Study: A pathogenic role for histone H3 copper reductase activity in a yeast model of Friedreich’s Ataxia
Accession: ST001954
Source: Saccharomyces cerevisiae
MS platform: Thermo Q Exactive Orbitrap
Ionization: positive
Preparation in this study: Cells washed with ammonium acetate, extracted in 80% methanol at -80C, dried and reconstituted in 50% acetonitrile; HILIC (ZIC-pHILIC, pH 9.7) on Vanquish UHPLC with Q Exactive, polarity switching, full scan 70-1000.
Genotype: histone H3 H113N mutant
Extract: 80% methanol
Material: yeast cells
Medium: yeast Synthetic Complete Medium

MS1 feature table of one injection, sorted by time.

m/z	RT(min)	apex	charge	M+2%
136.0428	2.51	5.8e4	-	-
314.0922	2.51	5.7e4	-	-
243.0975	2.51	5.6e4	-	-
160.0427	2.51	5.2e4	-	-
336.3132	2.51	5.0e4	-	-
90.0555	2.57	1.2e6	-	-
146.0602	2.57	5.1e5	-	-
175.1079	2.57	4.5e5	-	-
294.1739	2.57	2.0e5	-	-
79.0296	2.57	1.7e5	-	-
123.0407	2.57	1.1e5	-	-
382.2447	2.61	2.7e5	-	-
312.1551	2.61	1.2e5	-	-
127.0504	2.61	8.8e4	-	-
104.0828	2.61	6.9e4	-	-
190.1340	2.67	5.0e5	-	-
181.1083	2.67	1.5e5	-	-
242.2840	2.67	7.5e4	-	-
337.8226	2.67	7.1e4	-	-
276.1958	2.67	6.7e4	-	-
420.3184	2.67	4.4e4	-	-
148.0967	2.72	1.5e6	-	-
190.1000	2.72	6.1e5	-	-
211.1191	2.72	6.1e5	-	-
192.1230	2.72	3.5e5	-	-
124.0872	2.72	2.4e5	-	-
371.2288	2.72	2.0e5	-	-
97.0401	2.72	1.6e5	-	-
323.1811	2.72	1.6e5	-	-
373.2807	2.72	9.0e4	-	-
125.0712	2.77	5.2e5	-	-
218.1398	2.77	4.9e5	-	-
174.0762	2.77	4.5e5	-	-
406.2547	2.77	4.4e5	-	-
105.0373	2.77	3.9e5	-	-
195.9773	2.77	2.5e5	-	-
86.0607	2.77	2.4e5	-	-
241.2035	2.77	2.1e5	2	-
190.1246	2.77	1.9e5	-	-
428.2419	2.77	1.9e5	-	-
